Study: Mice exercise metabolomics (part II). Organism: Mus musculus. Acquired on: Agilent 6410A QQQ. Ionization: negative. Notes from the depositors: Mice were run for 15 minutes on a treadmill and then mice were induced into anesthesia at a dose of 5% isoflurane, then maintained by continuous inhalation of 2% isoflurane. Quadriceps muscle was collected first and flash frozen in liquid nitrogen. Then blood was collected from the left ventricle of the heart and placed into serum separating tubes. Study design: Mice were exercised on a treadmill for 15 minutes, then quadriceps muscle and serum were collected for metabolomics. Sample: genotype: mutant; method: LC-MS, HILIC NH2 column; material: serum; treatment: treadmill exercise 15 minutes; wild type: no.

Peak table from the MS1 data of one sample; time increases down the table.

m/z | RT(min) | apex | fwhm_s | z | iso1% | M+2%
230.021 | 16.27 | 3.3e3 | 5 | - | - | -
459.034 | 16.27 | 2.0e3 | 4 | - | - | -
496.990 | 16.27 | 2.0e3 | 7 | - | - | -
607.079 | 16.27 | 2.0e3 | 4 | - | - | -
171.014 | 16.27 | 1.1e3 | 8 | - | - | -
250.874 | 16.27 | 1.0e3 | 7 | - | - | -
378.879 | 16.27 | 1.0e3 | 7 | - | - | -
300.057 | 16.27 | 1.0e3 | 12 | - | - | -
138.947 | 16.29 | 1.3e3 | 13 | - | - | -
376.884 | 16.29 | 1.2e3 | 9 | - | - | -
345.097 | 16.29 | 1.0e3 | 13 | - | - | -
129.026 | 16.29 | 8.3e2 | 13 | - | - | -
211.007 | 16.30 | 1.9e3 | 8 | - | - | -
78.964 | 16.30 | 1.7e3 | 9 | - | - | -
495.063 | 16.30 | 9.1e2 | 6 | - | - | -
193.058 | 16.30 | 8.3e2 | 22 | - | - | -
270.971 | 16.30 | 7.8e2 | 8 | - | - | -
533.020 | 16.30 | 7.8e2 | 6 | - | - | -
156.999 | 16.32 | 1.6e3 | 18 | - | - | -
108.909 | 16.32 | 1.1e3 | 9 | - | - | -
501.269 | 16.32 | 8.5e2 | 32 | - | - | -
236.868 | 16.34 | 2.7e3 | 8 | - | - | -
338.982 | 16.34 | 2.2e3 | 9 | - | - | -
60.998 | 16.34 | 1.1e3 | 16 | - | - | -
199.812 | 16.34 | 1.1e3 | 7 | - | - | -
285.107 | 16.34 | 8.3e2 | 10 | - | - | -
143.114 | 16.34 | 8.0e2 | 14 | - | - | -
784.151 | 16.35 | 3.5e3 | 8 | 1 | 28 | -
160.847 | 16.35 | 1.1e3 | 12 | - | - | -
463.040 | 16.35 | 1.1e3 | 9 | - | - | -
162.843 | 16.35 | 9.9e2 | 13 | - | - | -
127.083 | 16.37 | 3.2e3 | 9 | - | - | -
822.106 | 16.37 | 1.1e3 | 9 | 1 | 40 | -
114.935 | 16.37 | 1.0e3 | 23 | - | - | -
192.962 | 16.37 | 9.7e2 | 25 | - | - | -
141.024 | 16.37 | 8.2e2 | 5 | - | - | -
603.006 | 16.39 | 2.4e3 | 8 | 1 | 27 | -
197.813 | 16.39 | 1.8e3 | 14 | - | - | -
958.973 | 16.39 | 1.1e3 | 286 | 1 | 24 | -
310.800 | 16.39 | 1.0e3 | 25 | - | - | -
157.127 | 16.40 | 1.6e3 | 17 | - | - | -
156.993 | 16.40 | 1.1e3 | 12 | - | - | -
345.093 | 16.42 | 1.3e3 | 5 | - | - | -
170.899 | 16.42 | 1.1e3 | 6 | - | - | -
282.790 | 16.42 | 8.6e2 | 7 | - | - | -
286.915 | 16.44 | 2.5e3 | 21 | - | - | -
210.933 | 16.44 | 2.2e3 | 29 | - | - | -
274.059 | 16.44 | 1.8e3 | 10 | - | - | -
208.857 | 16.44 | 1.4e3 | 6 | - | - | -
241.148 | 16.44 | 1.3e3 | 6 | - | - | -
305.055 | 16.44 | 1.1e3 | 18 | - | - | -
331.111 | 16.44 | 9.3e2 | 24 | - | - | -
270.854 | 16.44 | 8.5e2 | 9 | - | - | -
256.242 | 16.44 | 8.1e2 | 13 | - | - | -
220.891 | 16.45 | 1.2e3 | 22 | - | - | -
457.974 | 16.45 | 9.2e2 | 4 | - | - | -
156.919 | 16.45 | 7.7e2 | 6 | - | - | -
395.981 | 16.47 | 2.7e3 | 7 | - | - | -
360.003 | 16.47 | 2.0e3 | 7 | - | - | -
233.926 | 16.47 | 8.6e2 | 12 | - | - | -
112.900 | 16.47 | 7.7e2 | 26 | - | - | -
397.973 | 16.49 | 1.8e3 | 8 | - | - | -
283.267 | 16.49 | 1.7e3 | 14 | - | - | -
258.925 | 16.49 | 1.3e3 | 23 | - | - | -
263.056 | 16.49 | 8.9e2 | 21 | - | - | -
248.977 | 16.50 | 3.4e3 | 18 | - | - | -
596.022 | 16.50 | 1.4e3 | 18 | - | - | -
116.966 | 16.50 | 1.3e3 | 19 | - | - | -
110.902 | 16.52 | 1.2e3 | 26 | - | - | -
154.920 | 16.54 | 2.7e3 | 7 | - | - | -
236.864 | 16.54 | 2.7e3 | 14 | - | - | -
261.059 | 16.54 | 1.4e3 | 13 | - | - | -
250.983 | 16.54 | 1.1e3 | 17 | - | - | -
470.260 | 16.54 | 1.0e3 | 28 | 1 | 46 | 80
143.110 | 16.54 | 9.8e2 | 23 | - | - | -
225.099 | 16.54 | 8.5e2 | 18 | - | - | -
294.827 | 16.54 | 8.4e2 | 23 | - | - | -
515.289 | 16.54 | 8.1e2 | 18 | - | - | -
188.904 | 16.55 | 1.0e3 | 6 | - | - | -
288.070 | 16.55 | 7.7e2 | 12 | - | - | -
136.937 | 16.57 | 1.2e3 | 10 | - | - | -
489.278 | 16.57 | 1.2e3 | 12 | - | - | -
188.907 | 16.57 | 1.0e3 | 11 | - | - | -
503.273 | 16.57 | 1.0e3 | 11 | 1 | 44 | -
114.929 | 16.57 | 9.7e2 | 23 | - | - | -
141.020 | 16.57 | 9.4e2 | 13 | - | - | -
488.282 | 16.57 | 8.0e2 | 8 | - | - | -
138.945 | 16.59 | 1.5e3 | 11 | - | - | -
256.238 | 16.59 | 8.4e2 | 11 | - | - | -
398.955 | 16.60 | 3.6e3 | 5 | - | - | -
197.809 | 16.60 | 1.7e3 | 8 | - | - | -
436.915 | 16.60 | 1.3e3 | 8 | - | - | -
280.027 | 16.60 | 1.1e3 | 5 | - | - | -
647.067 | 16.60 | 1.1e3 | 5 | - | - | -
487.286 | 16.62 | 2.3e3 | 29 | - | - | -
434.919 | 16.62 | 2.1e3 | 6 | - | - | -
380.986 | 16.62 | 1.7e3 | 5 | - | - | -
345.089 | 16.62 | 1.4e3 | 10 | - | - | -
288.912 | 16.62 | 1.3e3 | 6 | - | - | -
317.980 | 16.62 | 1.0e3 | 7 | - | - | -
433.296 | 16.62 | 9.5e2 | 20 | - | - | -
263.051 | 16.62 | 9.0e2 | 7 | - | - | -
327.018 | 16.62 | 9.0e2 | 11 | - | - | -
72.972 | 16.62 | 7.8e2 | 17 | - | - | -
337.058 | 16.64 | 1.4e3 | 5 | - | - | -
670.087 | 16.64 | 1.3e3 | 5 | - | - | -
195.820 | 16.69 | 1.8e3 | 5 | - | - | -
283.276 | 16.69 | 1.5e3 | 5 | - | - | -
138.949 | 16.69 | 1.4e3 | 6 | - | - | -
258.931 | 16.69 | 1.2e3 | 5 | - | - | -
250.992 | 16.69 | 8.9e2 | 7 | - | - | -
162.847 | 16.69 | 8.0e2 | 5 | - | - | -
94.983 | 16.69 | 7.9e2 | 20 | - | - | -
1096.065 | 16.69 | 7.8e2 | 8 | - | - | -
197.817 | 16.70 | 2.4e3 | 5 | - | - | -
261.072 | 16.70 | 1.0e3 | 4 | - | - | -
199.815 | 16.70 | 9.8e2 | 11 | - | - | -
995.596 | 16.72 | 2.3e3 | 5 | - | - | -
236.873 | 16.72 | 1.7e3 | 6 | - | - | -
108.909 | 16.72 | 1.1e3 | 10 | - | - | -
188.914 | 16.72 | 1.1e3 | 5 | - | - | -
143.114 | 16.72 | 9.9e2 | 6 | - | - | -
165.027 | 16.74 | 2.8e3 | 8 | - | - | -
121.036 | 16.74 | 2.7e3 | 9 | - | - | -
132.943 | 16.74 | 2.2e3 | 23 | - | - | -
110.906 | 16.74 | 1.2e3 | 8 | - | - | -
114.933 | 16.74 | 8.2e2 | 10 | - | - | -
1186.107 | 16.77 | 1.0e3 | 11 | - | - | -
847.484 | 16.77 | 1.0e3 | 7 | - | - | -
115.082 | 16.77 | 9.8e2 | 14 | - | - | -
982.994 | 16.79 | 1.3e3 | 19 | - | - | -
1191.078 | 16.80 | 3.2e3 | 4 | - | - | -
116.963 | 16.80 | 1.1e3 | 13 | - | - | -
1187.697 | 16.82 | 2.1e3 | 4 | - | - | -
989.733 | 16.82 | 1.6e3 | 7 | - | - | -
261.061 | 16.82 | 1.3e3 | 9 | - | - | -
154.937 | 16.84 | 3.3e3 | 12 | - | - | -
982.014 | 16.84 | 2.9e3 | 387 | - | - | -
986.923 | 16.84 | 1.6e3 | 8 | - | - | -
1088.321 | 16.84 | 1.4e3 | 8 | - | - | -
1071.351 | 16.84 | 1.4e3 | 5 | - | - | -
1199.292 | 16.84 | 1.4e3 | 11 | - | - | -
176.050 | 16.84 | 9.9e2 | 6 | - | - | -
196.932 | 16.84 | 8.3e2 | 14 | - | - | -
249.038 | 16.85 | 2.1e3 | 9 | - | - | -
208.937 | 16.85 | 1.5e3 | 8 | - | - | -
272.864 | 16.85 | 1.2e3 | 9 | - | - | -
248.047 | 16.87 | 8.3e2 | 12 | - | - | -
307.079 | 16.87 | 7.8e2 | 6 | - | - | -
1198.901 | 16.89 | 2.1e3 | 11 | - | - | -
1198.982 | 16.89 | 1.7e3 | 6 | - | - | -
1097.160 | 16.89 | 1.3e3 | 7 | - | - | -
1003.585 | 16.89 | 1.2e3 | 8 | - | - | -
274.863 | 16.89 | 8.4e2 | 13 | - | - | -
133.011 | 16.89 | 8.1e2 | 8 | - | - | -
272.869 | 16.90 | 1.8e3 | 22 | - | - | -
157.126 | 16.90 | 1.7e3 | 55 | - | - | -
1197.375 | 16.90 | 1.3e3 | 7 | - | - | -
156.991 | 16.90 | 1.2e3 | 32 | - | - | -
1194.349 | 16.92 | 1.3e3 | 9 | - | - | -
310.882 | 16.92 | 7.9e2 | 8 | - | - | -
171.141 | 16.94 | 1.0e3 | 28 | - | - | -
426.794 | 16.94 | 9.4e2 | 34 | - | - | -
250.860 | 16.94 | 8.1e2 | 9 | - | - | -
442.769 | 16.95 | 1.5e3 | 39 | - | - | -
312.815 | 16.95 | 1.0e3 | 17 | - | - | -
308.831 | 16.97 | 1.1e3 | 16 | - | - | -
354.849 | 16.97 | 7.8e2 | 8 | - | - | -
156.933 | 16.99 | 1.9e3 | 9 | - | - | -
470.807 | 16.99 | 9.3e2 | 9 | - | - | -
154.936 | 17.00 | 3.5e3 | 24 | - | - | -
291.033 | 17.00 | 3.1e3 | 25 | - | - | -
136.926 | 17.00 | 1.2e3 | 12 | - | - | -
546.727 | 17.00 | 8.9e2 | 9 | - | - | -
248.977 | 17.02 | 2.0e3 | 25 | - | - | -
190.895 | 17.02 | 1.6e3 | 50 | - | - | -
305.051 | 17.02 | 1.4e3 | 7 | - | - | -
348.834 | 17.02 | 8.6e2 | 18 | - | - | -
312.884 | 17.05 | 2.0e3 | 13 | - | - | -
306.836 | 17.05 | 1.4e3 | 52 | - | - | -
444.766 | 17.07 | 9.3e2 | 41 | - | - | -
406.791 | 17.09 | 9.0e2 | 44 | - | - | -
143.110 | 17.09 | 8.3e2 | 43 | - | - | -
292.867 | 17.10 | 1.6e3 | 12 | - | - | -
308.824 | 17.10 | 1.0e3 | 8 | - | - | -
294.882 | 17.10 | 9.6e2 | 15 | - | - | -
115.078 | 17.10 | 7.8e2 | 8 | - | - | -
640.701 | 17.12 | 2.0e3 | 45 | - | - | -
374.847 | 17.12 | 1.7e3 | 23 | - | - | -
490.771 | 17.12 | 9.7e2 | 7 | - | - | -
323.029 | 17.12 | 9.4e2 | 11 | - | - | -
454.816 | 17.12 | 9.2e2 | 6 | - | - | -
354.844 | 17.12 | 8.2e2 | 10 | - | - | -
252.850 | 17.14 | 2.3e3 | 48 | - | - | -
118.954 | 17.14 | 1.4e3 | 54 | - | - | -
586.770 | 17.15 | 3.6e3 | 42 | - | - | -
370.836 | 17.15 | 2.6e3 | 20 | - | - | -
624.728 | 17.17 | 1.5e3 | 45 | - | - | -
472.821 | 17.17 | 9.6e2 | 22 | - | - | -
172.901 | 17.18 | 2.0e3 | 6 | - | - | -
506.768 | 17.18 | 1.5e3 | 43 | - | - | -
292.869 | 17.18 | 1.4e3 | 35 | - | - | -
488.794 | 17.20 | 2.6e3 | 46 | - | - | -
196.941 | 17.20 | 1.2e3 | 18 | - | - | -
572.762 | 17.20 | 1.2e3 | 39 | - | - | -
195.075 | 17.20 | 9.4e2 | 17 | - | - | -
256.911 | 17.20 | 7.7e2 | 21 | - | - | -
178.941 | 17.22 | 8.0e2 | 12 | - | - | -
490.778 | 17.23 | 1.2e3 | 24 | - | - | -
336.887 | 17.23 | 1.1e3 | 24 | - | - | -
141.018 | 17.23 | 8.2e2 | 37 | - | - | -
838.652 | 17.27 | 8.4e2 | 26 | - | - | -
684.746 | 17.28 | 3.0e3 | 37 | - | - | -
370.838 | 17.28 | 2.2e3 | 9 | - | - | -
394.847 | 17.28 | 2.0e3 | 24 | - | - | -
230.916 | 17.28 | 1.2e3 | 34 | - | - | -
176.045 | 17.28 | 8.4e2 | 17 | - | - | -
726.669 | 17.28 | 7.7e2 | 27 | - | - | -
508.768 | 17.30 | 1.6e3 | 48 | - | - | -
175.948 | 17.30 | 1.5e3 | 49 | - | - | -
356.855 | 17.30 | 9.8e2 | 12 | - | - | -
237.904 | 17.30 | 9.0e2 | 28 | - | - | -
670.734 | 17.30 | 8.3e2 | 32 | - | - | -
836.654 | 17.32 | 2.0e3 | 36 | - | - | -
722.703 | 17.32 | 1.7e3 | 40 | - | - | -
490.767 | 17.32 | 1.3e3 | 13 | - | - | -
820.679 | 17.32 | 1.3e3 | 37 | - | - | -
436.822 | 17.32 | 1.1e3 | 22 | - | - | -
136.928 | 17.32 | 9.0e2 | 7 | - | - | -
702.720 | 17.33 | 1.8e3 | 36 | - | - | -
724.673 | 17.33 | 1.7e3 | 33 | - | - | -
305.049 | 17.33 | 1.1e3 | 23 | - | - | -
474.806 | 17.33 | 1.0e3 | 29 | - | - | -
354.848 | 17.33 | 9.1e2 | 17 | - | - | -
604.743 | 17.35 | 1.9e3 | 37 | - | - | -
356.846 | 17.35 | 1.1e3 | 7 | - | - | -
468.812 | 17.37 | 2.6e3 | 38 | - | - | -
412.882 | 17.37 | 2.3e3 | 40 | - | - | -
738.678 | 17.37 | 2.0e3 | 38 | - | - | -
806.670 | 17.37 | 7.8e2 | 34 | - | - | -
312.875 | 17.38 | 3.1e3 | 19 | - | - | -
354.839 | 17.38 | 1.2e3 | 7 | - | - | -
626.700 | 17.38 | 1.2e3 | 44 | - | - | -
472.816 | 17.38 | 1.0e3 | 9 | - | - | -
708.695 | 17.38 | 9.9e2 | 37 | - | - | -
642.699 | 17.38 | 9.5e2 | 46 | - | - | -
158.927 | 17.40 | 2.8e3 | 37 | - | - | -
686.716 | 17.40 | 2.4e3 | 31 | - | - | -
776.635 | 17.40 | 7.8e2 | 43 | - | - | -
370.833 | 17.42 | 2.1e3 | 9 | - | - | -
662.763 | 17.42 | 1.4e3 | 30 | - | - | -
590.736 | 17.42 | 1.0e3 | 34 | - | - | -
372.838 | 17.43 | 3.0e3 | 45 | - | - | -
566.789 | 17.43 | 2.4e3 | 35 | - | - | -
822.651 | 17.43 | 1.5e3 | 33 | - | - | -
296.875 | 17.45 | 2.9e3 | 33 | - | - | -
374.845 | 17.45 | 1.9e3 | 24 | - | - | -
470.812 | 17.45 | 1.8e3 | 39 | - | - | -
798.696 | 17.45 | 1.0e3 | 26 | - | - | -
740.675 | 17.45 | 9.2e2 | 35 | - | - | -
331.041 | 17.45 | 8.3e2 | 18 | - | - | -
376.839 | 17.45 | 8.1e2 | 39 | - | - | -
588.740 | 17.47 | 3.1e3 | 39 | - | - | -
308.829 | 17.47 | 8.6e2 | 10 | - | - | -
350.825 | 17.48 | 2.9e3 | 21 | - | - | -
370.836 | 17.48 | 2.3e3 | 11 | - | - | -
430.856 | 17.48 | 2.0e3 | 36 | - | - | -
292.924 | 17.48 | 1.7e3 | 31 | - | - | -
550.782 | 17.50 | 2.7e3 | 36 | - | - | -
196.898 | 17.50 | 1.3e3 | 11 | - | - | -
233.040 | 17.50 | 1.0e3 | 10 | - | - | -
296.872 | 17.52 | 3.4e3 | 22 | - | - | -
414.847 | 17.52 | 3.3e3 | 33 | - | - | -
394.848 | 17.52 | 2.0e3 | 12 | - | - | -
115.077 | 17.52 | 9.0e2 | 22 | - | - | -
326.990 | 17.52 | 8.9e2 | 33 | - | - | -
512.811 | 17.53 | 1.5e3 | 14 | - | - | -
316.877 | 17.53 | 1.3e3 | 24 | - | - | -
442.766 | 17.53 | 1.0e3 | 11 | - | - | -
172.901 | 17.55 | 1.7e3 | 37 | - | - | -
436.817 | 17.55 | 1.3e3 | 13 | - | - | -
256.236 | 17.55 | 7.7e2 | 11 | - | - | -
156.936 | 17.57 | 2.2e3 | 41 | - | - | -
292.869 | 17.57 | 1.3e3 | 11 | - | - | -
237.903 | 17.57 | 9.2e2 | 8 | - | - | -
212.901 | 17.57 | 7.7e2 | 10 | - | - | -
143.108 | 17.58 | 9.4e2 | 17 | - | - | -
190.891 | 17.62 | 9.6e2 | 9 | - | - | -
604.069 | 17.62 | 8.3e2 | 22 | - | - | -
747.078 | 17.63 | 2.8e3 | 6 | 1 | 22 | 23
252.925 | 17.65 | 3.4e3 | 52 | 1 | 12 | -
248.975 | 17.65 | 2.8e3 | 38 | - | - | -
883.011 | 17.65 | 8.4e2 | 6 | - | - | -
156.991 | 17.65 | 7.8e2 | 15 | - | - | -
460.028 | 17.67 | 3.1e3 | 6 | - | - | -
178.885 | 17.67 | 1.9e3 | 32 | - | - | -
294.881 | 17.67 | 1.1e3 | 19 | - | - | -
785.035 | 17.67 | 1.0e3 | 6 | - | - | -
357.092 | 17.67 | 9.2e2 | 7 | - | - | -
136.897 | 17.68 | 3.3e3 | 6 | - | - | -
440.032 | 17.68 | 2.0e3 | 5 | - | - | -
633.125 | 17.68 | 1.7e3 | 9 | 1 | 30 | -
482.011 | 17.68 | 1.4e3 | 7 | - | - | -
996.397 | 17.68 | 1.3e3 | 6 | 1 | 66 | -
687.058 | 17.68 | 1.1e3 | 6 | - | - | -
633.915 | 17.68 | 9.5e2 | 7 | - | - | -
272.884 | 17.70 | 3.4e3 | 5 | - | - | -
116.932 | 17.70 | 1.5e3 | 5 | - | - | -
176.900 | 17.70 | 1.5e3 | 4 | - | - | -
725.108 | 17.70 | 1.3e3 | 4 | - | - | -
195.908 | 17.70 | 1.1e3 | 6 | - | - | -
1104.548 | 17.70 | 1.0e3 | 7 | 1 | 64 | -
176.048 | 17.70 | 9.2e2 | 22 | - | - | -
435.985 | 17.72 | 2.6e3 | 6 | - | - | -
587.308 | 17.72 | 2.2e3 | 7 | 1 | 42 | -
437.981 | 17.72 | 1.5e3 | 8 | - | - | -
384.036 | 17.72 | 1.4e3 | 6 | - | - | -
135.898 | 17.72 | 1.3e3 | 6 | - | - | -
420.013 | 17.72 | 8.3e2 | 5 | - | - | -
601.325 | 17.73 | 3.5e3 | 7 | 1 | 33 | -
573.294 | 17.73 | 1.3e3 | 7 | - | - | -
136.936 | 17.75 | 1.6e3 | 11 | - | - | -
170.836 | 17.75 | 1.3e3 | 7 | - | - | -
258.923 | 17.75 | 1.1e3 | 17 | - | - | -
192.906 | 17.75 | 8.3e2 | 9 | - | - | -
274.055 | 17.77 | 1.4e3 | 12 | - | - | -
339.038 | 17.77 | 1.2e3 | 12 | - | - | -
248.048 | 17.77 | 1.2e3 | 13 | - | - | -
250.983 | 17.77 | 9.1e2 | 13 | - | - | -
116.964 | 17.77 | 7.8e2 | 11 | - | - | -
132.871 | 17.78 | 2.0e3 | 13 | - | - | -
197.809 | 17.78 | 1.6e3 | 15 | - | - | -
114.929 | 17.78 | 8.2e2 | 22 | - | - | -
235.182 | 17.78 | 7.8e2 | 11 | - | - | -
325.023 | 17.80 | 1.7e3 | 13 | - | - | -
160.845 | 17.80 | 1.3e3 | 10 | - | - | -
172.834 | 17.80 | 1.0e3 | 7 | - | - | -
162.843 | 17.80 | 9.7e2 | 7 | - | - | -
489.281 | 17.80 | 7.8e2 | 18 | - | - | -
195.815 | 17.82 | 1.2e3 | 14 | - | - | -
268.902 | 17.82 | 9.2e2 | 12 | - | - | -
236.864 | 17.82 | 9.2e2 | 14 | - | - | -
72.972 | 17.82 | 8.2e2 | 8 | - | - | -
364.893 | 17.82 | 8.0e2 | 12 | - | - | -
197.813 | 17.83 | 1.8e3 | 15 | - | - | -
249.038 | 17.85 | 2.9e3 | 9 | - | - | -
487.286 | 17.85 | 1.6e3 | 13 | - | - | -
775.361 | 17.87 | 1.5e3 | 8 | 2 | 80 | -
194.906 | 17.87 | 1.2e3 | 6 | - | - | -
248.974 | 17.88 | 2.2e3 | 29 | - | - | -
466.999 | 17.92 | 3.0e3 | 19 | 1 | 18 | -
496.894 | 17.92 | 1.3e3 | 26 | - | - | -
556.903 | 17.92 | 1.3e3 | 16 | - | - | -
307.080 | 17.92 | 1.0e3 | 11 | - | - | -
532.862 | 17.92 | 9.3e2 | 13 | - | - | -
534.855 | 17.92 | 8.0e2 | 15 | - | - | -
275.091 | 17.93 | 2.0e3 | 9 | - | - | -
890.956 | 17.93 | 9.7e2 | 20 | - | - | -
285.103 | 17.93 | 8.5e2 | 33 | - | - | -
406.005 | 17.93 | 8.1e2 | 29 | - | - | -
460.926 | 17.95 | 3.5e3 | 29 | 1 | 16 | -
520.930 | 17.95 | 2.7e3 | 14 | - | - | -
229.041 | 17.95 | 2.2e3 | 5 | - | - | -
484.977 | 17.95 | 1.6e3 | 25 | - | - | -
906.930 | 17.95 | 1.3e3 | 17 | 1 | 46 | 41
580.968 | 17.97 | 2.2e3 | 19 | - | - | -
388.000 | 17.97 | 1.0e3 | 26 | - | - | -
868.975 | 17.98 | 3.4e3 | 23 | 1 | 32 | 27
853.000 | 17.98 | 1.7e3 | 23 | 1 | 32 | -
268.080 | 17.98 | 1.1e3 | 11 | - | - | -
480.914 | 17.98 | 7.9e2 | 20 | - | - | -
483.978 | 18.00 | 1.4e3 | 20 | - | - | -
562.961 | 18.00 | 1.2e3 | 16 | 1 | 40 | -
459.931 | 18.00 | 9.7e2 | 16 | - | - | -
844.932 | 18.02 | 1.9e3 | 22 | 1 | 27 | 83
234.916 | 18.02 | 1.0e3 | 17 | - | - | -
793.997 | 18.02 | 8.5e2 | 23 | - | - | -
828.958 | 18.03 | 1.1e3 | 25 | - | - | -
143.108 | 18.03 | 8.5e2 | 17 | - | - | -
494.905 | 18.03 | 7.9e2 | 29 | - | - | -
772.001 | 18.05 | 2.9e3 | 21 | 1 | 76 | 27
1141.031 | 18.05 | 2.4e3 | 19 | - | - | -
541.103 | 18.05 | 1.7e3 | 18 | - | - | -
1157.001 | 18.07 | 3.4e3 | 19 | - | - | -
792.996 | 18.07 | 2.5e3 | 24 | - | - | -
791.002 | 18.07 | 1.8e3 | 24 | - | - | -
577.060 | 18.08 | 2.0e3 | 16 | - | - | -
421.976 | 18.08 | 2.0e3 | 26 | - | - | -
409.007 | 18.08 | 8.1e2 | 11 | - | - | -
192.991 | 18.10 | 1.7e3 | 22 | - | - | -
833.019 | 18.10 | 1.3e3 | 23 | 1 | 29 | -
423.968 | 18.10 | 1.2e3 | 10 | - | - | -
1093.075 | 18.10 | 1.1e3 | 11 | - | - | -
1179.033 | 18.10 | 1.0e3 | 14 | - | - | -
1074.589 | 18.10 | 8.1e2 | 9 | - | - | -
193.053 | 18.10 | 8.0e2 | 18 | - | - | -
1081.587 | 18.12 | 3.6e3 | 13 | 1 | 39 | -
815.043 | 18.12 | 1.5e3 | 22 | 1 | 36 | -
1101.064 | 18.12 | 1.2e3 | 11 | 1 | 54 | -
1125.052 | 18.12 | 9.6e2 | 18 | 1 | 48 | 49
